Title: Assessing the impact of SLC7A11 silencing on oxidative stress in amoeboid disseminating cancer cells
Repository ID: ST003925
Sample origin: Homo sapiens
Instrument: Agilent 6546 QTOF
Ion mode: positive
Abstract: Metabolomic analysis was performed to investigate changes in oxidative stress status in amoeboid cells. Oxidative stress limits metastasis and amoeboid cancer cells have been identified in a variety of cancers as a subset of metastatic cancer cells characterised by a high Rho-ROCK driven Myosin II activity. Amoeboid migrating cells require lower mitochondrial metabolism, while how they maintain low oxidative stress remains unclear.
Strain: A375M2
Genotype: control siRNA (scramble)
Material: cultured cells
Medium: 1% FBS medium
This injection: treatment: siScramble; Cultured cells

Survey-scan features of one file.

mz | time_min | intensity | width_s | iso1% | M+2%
660.786 | 16.33 | 2.5e3 | 41 | - | -
302.303 | 16.35 | 5.7e3 | 7 | - | -
293.134 | 16.35 | 3.9e3 | 9 | - | -
320.292 | 16.35 | 3.6e3 | 7 | - | -
348.324 | 16.36 | 5.7e3 | 5 | - | -
355.148 | 16.38 | 3.6e3 | 6 | - | -
321.238 | 16.38 | 2.9e3 | 74 | - | -
347.180 | 16.38 | 2.6e3 | 14 | - | -
268.262 | 16.40 | 3.8e3 | 11 | - | -
259.063 | 16.40 | 3.6e3 | 6 | - | -
475.126 | 16.40 | 3.5e3 | 5 | - | -
351.296 | 16.40 | 3.1e3 | 5 | - | -
316.319 | 16.40 | 2.9e3 | 6 | - | -
553.063 | 16.40 | 2.8e3 | 7 | - | -
613.336 | 16.40 | 2.6e3 | 53 | - | -
275.170 | 16.40 | 2.5e3 | 5 | - | -
374.162 | 16.41 | 4.7e3 | 6 | - | -
509.098 | 16.41 | 4.0e3 | 8 | - | -
358.185 | 16.41 | 3.3e3 | 5 | - | -
235.168 | 16.41 | 3.3e3 | 4 | - | -
531.081 | 16.41 | 3.3e3 | 6 | - | -
537.096 | 16.41 | 3.0e3 | 8 | - | -
346.310 | 16.41 | 2.8e3 | 8 | - | -
279.155 | 16.41 | 2.8e3 | 52 | - | -
258.278 | 16.43 | 5.9e3 | 6 | - | -
554.368 | 16.43 | 5.3e3 | 7 | - | -
333.135 | 16.43 | 5.2e3 | 5 | - | -
407.137 | 16.43 | 3.2e3 | 4 | - | -
257.975 | 16.43 | 3.2e3 | 15 | - | -
317.171 | 16.43 | 3.1e3 | 6 | - | -
313.320 | 16.43 | 3.0e3 | 11 | - | -
760.579 | 16.45 | 5.1e3 | 37 | - | -
532.306 | 16.46 | 3.1e3 | 7 | - | -
610.811 | 16.46 | 2.9e3 | 19 | - | -
556.398 | 16.46 | 2.7e3 | 18 | - | -
422.856 | 16.46 | 2.6e3 | 33 | - | -
224.905 | 16.48 | 4.2e3 | 73 | - | -
143.996 | 16.48 | 3.6e3 | 55 | - | -
782.571 | 16.48 | 3.4e3 | 10 | - | -
531.385 | 16.48 | 2.7e3 | 30 | - | -
122.096 | 16.50 | 3.6e3 | 30 | - | -
214.927 | 16.51 | 4.4e3 | 44 | - | -
476.326 | 16.51 | 3.4e3 | 130 | - | -
196.916 | 16.51 | 3.3e3 | 12 | - | -
415.405 | 16.53 | 3.8e3 | 62 | - | -
307.186 | 16.53 | 3.2e3 | 14 | - | -
313.178 | 16.53 | 2.5e3 | 35 | - | -
591.456 | 16.55 | 3.1e3 | 24 | - | -
561.357 | 16.55 | 2.9e3 | 16 | - | -
291.267 | 16.55 | 2.9e3 | 49 | - | -
242.128 | 16.56 | 2.9e3 | 32 | - | -
447.292 | 16.58 | 3.3e3 | 10 | - | -
419.238 | 16.60 | 5.7e3 | 7 | - | -
808.587 | 16.60 | 3.2e3 | 26 | - | -
435.214 | 16.60 | 2.8e3 | 8 | - | -
351.212 | 16.61 | 3.8e3 | 134 | - | -
440.849 | 16.61 | 3.1e3 | 7 | - | -
282.893 | 16.61 | 2.8e3 | 21 | - | -
304.886 | 16.65 | 5.6e3 | 56 | - | -
390.880 | 16.65 | 5.1e3 | 29 | - | -
484.823 | 16.65 | 4.7e3 | 29 | - | -
363.213 | 16.65 | 2.9e3 | 33 | - | -
229.097 | 16.65 | 2.6e3 | 18 | - | -
341.359 | 16.66 | 6.6e3 | 5 | - | -
304.874 | 16.66 | 2.5e3 | 12 | - | -
277.263 | 16.68 | 3.1e3 | 17 | - | -
357.260 | 16.68 | 2.9e3 | 16 | - | -
332.884 | 16.70 | 3.4e3 | 59 | - | -
396.899 | 16.70 | 2.6e3 | 11 | - | -
273.223 | 16.71 | 4.5e3 | 6 | - | -
406.200 | 16.71 | 3.8e3 | 26 | - | -
353.342 | 16.71 | 3.1e3 | 8 | - | -
338.263 | 16.71 | 3.1e3 | 8 | - | -
321.204 | 16.71 | 2.8e3 | 27 | - | -
318.278 | 16.71 | 2.8e3 | 5 | - | -
416.841 | 16.71 | 2.6e3 | 6 | - | -
303.058 | 16.73 | 3.7e3 | 12 | - | -
146.972 | 16.73 | 2.6e3 | 43 | - | -
100.075 | 16.75 | 4.0e3 | 13 | - | -
422.852 | 16.75 | 2.7e3 | 22 | - | -
293.207 | 16.76 | 4.8e3 | 8 | - | -
481.258 | 16.76 | 3.9e3 | 63 | - | -
575.410 | 16.76 | 3.2e3 | 48 | - | -
235.129 | 16.76 | 2.6e3 | 16 | - | -
342.832 | 16.76 | 2.5e3 | 32 | - | -
362.239 | 16.78 | 3.3e3 | 20 | - | -
319.224 | 16.78 | 3.2e3 | 32 | - | -
613.333 | 16.78 | 2.7e3 | 20 | - | -
341.359 | 16.80 | 6.7e3 | 6 | - | -
620.794 | 16.80 | 3.4e3 | 9 | - | -
323.181 | 16.80 | 2.8e3 | 55 | - | -
245.077 | 16.80 | 2.6e3 | 7 | - | -
571.369 | 16.81 | 4.0e3 | 21 | - | -
286.273 | 16.81 | 3.8e3 | 8 | - | -
268.227 | 16.81 | 2.7e3 | 10 | - | -
350.985 | 16.83 | 6.4e3 | 9 | - | -
390.883 | 16.83 | 4.2e3 | 8 | - | -
346.308 | 16.85 | 6.2e3 | 5 | - | -
191.105 | 16.85 | 4.8e3 | 4 | - | -
348.988 | 16.85 | 4.6e3 | 10 | - | -
417.118 | 16.85 | 4.2e3 | 6 | - | -
354.868 | 16.85 | 4.0e3 | 10 | - | -
547.074 | 16.85 | 3.9e3 | 6 | - | -
277.091 | 16.85 | 3.1e3 | 5 | - | -
259.129 | 16.85 | 2.8e3 | 9 | - | -
299.162 | 16.85 | 2.8e3 | 17 | - | -
331.149 | 16.85 | 2.6e3 | 25 | - | -
388.377 | 16.85 | 2.5e3 | 13 | - | -
228.267 | 16.86 | 6.8e3 | 9 | - | -
553.091 | 16.86 | 6.2e3 | 6 | - | -
293.172 | 16.86 | 5.6e3 | 7 | - | -
423.134 | 16.86 | 4.9e3 | 5 | - | -
1067.784 | 16.86 | 4.6e3 | 16 | 63 | 43
153.054 | 16.86 | 4.5e3 | 5 | - | -
525.094 | 16.86 | 4.4e3 | 7 | - | -
643.342 | 16.86 | 4.3e3 | 4 | - | -
491.123 | 16.86 | 3.3e3 | 4 | - | -
575.073 | 16.86 | 3.1e3 | 6 | 81 | -
545.340 | 16.86 | 2.8e3 | 14 | - | -
569.057 | 16.86 | 2.7e3 | 5 | - | -
302.282 | 16.86 | 2.6e3 | 9 | - | -
1083.785 | 16.88 | 4.0e3 | 18 | 77 | -
531.109 | 16.88 | 3.6e3 | 7 | - | -
258.139 | 16.88 | 2.7e3 | 7 | - | -
569.316 | 16.88 | 2.5e3 | 4 | - | -
290.282 | 16.90 | 4.9e3 | 8 | - | -
319.222 | 16.90 | 3.4e3 | 22 | - | -
338.258 | 16.90 | 3.2e3 | 4 | - | -
761.583 | 16.90 | 3.1e3 | 65 | - | -
249.221 | 16.90 | 3.0e3 | 15 | - | -
215.124 | 16.90 | 2.9e3 | 37 | - | -
358.348 | 16.90 | 2.8e3 | 27 | - | -
437.233 | 16.91 | 5.4e3 | 125 | - | -
621.414 | 16.91 | 4.0e3 | 16 | - | -
419.085 | 16.93 | 5.0e3 | 73 | - | -
319.185 | 16.93 | 4.4e3 | 16 | - | -
532.408 | 16.93 | 3.9e3 | 56 | - | -
445.312 | 16.93 | 3.6e3 | 14 | - | -
357.145 | 16.93 | 3.4e3 | 53 | - | -
481.263 | 16.93 | 3.2e3 | 13 | - | -
808.590 | 16.93 | 3.1e3 | 11 | 79 | -
357.259 | 16.95 | 2.9e3 | 18 | - | -
393.222 | 16.95 | 2.5e3 | 71 | - | -
386.393 | 16.96 | 5.5e3 | 6 | - | -
321.203 | 16.96 | 3.7e3 | 24 | - | -
300.288 | 16.96 | 3.0e3 | 4 | - | -
531.385 | 16.98 | 4.5e3 | 30 | - | -
401.287 | 16.98 | 3.5e3 | 13 | - | -
591.456 | 16.98 | 3.1e3 | 23 | - | -
255.230 | 16.98 | 2.6e3 | 8 | - | -
401.285 | 17.00 | 3.9e3 | 19 | - | -
303.266 | 17.00 | 2.9e3 | 56 | - | -
176.142 | 17.00 | 2.6e3 | 14 | - | -
209.152 | 17.01 | 4.6e3 | 6 | - | -
490.839 | 17.01 | 2.8e3 | 14 | - | -
102.091 | 17.01 | 2.7e3 | 40 | - | -
231.135 | 17.01 | 2.5e3 | 8 | - | -
372.328 | 17.03 | 4.8e3 | 4 | - | -
571.369 | 17.03 | 4.3e3 | 12 | - | -
221.188 | 17.03 | 2.6e3 | 26 | - | -
305.208 | 17.03 | 2.5e3 | 14 | - | -
350.209 | 17.03 | 2.5e3 | 11 | - | -
268.263 | 17.05 | 6.6e3 | 10 | - | -
381.285 | 17.05 | 4.1e3 | 5 | - | -
786.610 | 17.05 | 3.2e3 | 8 | - | -
554.595 | 17.05 | 2.6e3 | 56 | - | -
338.259 | 17.06 | 6.0e3 | 6 | - | -
349.196 | 17.06 | 5.8e3 | 32 | - | -
303.235 | 17.06 | 3.4e3 | 4 | - | -
351.156 | 17.06 | 2.9e3 | 69 | - | -
783.567 | 17.08 | 3.7e3 | 54 | - | -
620.797 | 17.08 | 2.8e3 | 14 | - | -
407.237 | 17.11 | 3.2e3 | 32 | - | -
544.338 | 17.11 | 2.8e3 | 10 | - | -
263.235 | 17.13 | 2.6e3 | 33 | - | -
357.147 | 17.13 | 2.6e3 | 7 | - | -
515.408 | 17.13 | 2.5e3 | 29 | - | -
782.579 | 17.15 | 3.0e3 | 11 | - | -
585.356 | 17.15 | 2.7e3 | 35 | - | -
441.295 | 17.15 | 2.5e3 | 27 | - | -
355.243 | 17.16 | 5.0e3 | 10 | - | -
335.099 | 17.16 | 5.0e3 | 168 | - | -
332.884 | 17.16 | 3.5e3 | 70 | - | -
1067.800 | 17.18 | 3.6e3 | 9 | - | -
121.050 | 17.18 | 3.2e3 | 68 | - | -
531.421 | 17.18 | 3.0e3 | 14 | - | -
850.548 | 17.18 | 2.7e3 | 20 | - | -
179.105 | 17.20 | 4.8e3 | 8 | - | -
399.270 | 17.20 | 4.4e3 | 10 | 36 | -
531.383 | 17.20 | 3.9e3 | 17 | - | -
388.383 | 17.20 | 3.4e3 | 48 | - | -
440.847 | 17.20 | 2.7e3 | 12 | - | -
282.905 | 17.20 | 2.5e3 | 10 | - | -
415.406 | 17.21 | 4.2e3 | 111 | - | -
311.218 | 17.21 | 3.9e3 | 8 | - | -
423.197 | 17.21 | 3.1e3 | 8 | - | -
463.263 | 17.21 | 2.6e3 | 5 | - | -
331.129 | 17.23 | 5.6e3 | 6 | - | -
406.326 | 17.23 | 3.2e3 | 55 | - | -
257.266 | 17.23 | 2.8e3 | 29 | - | -
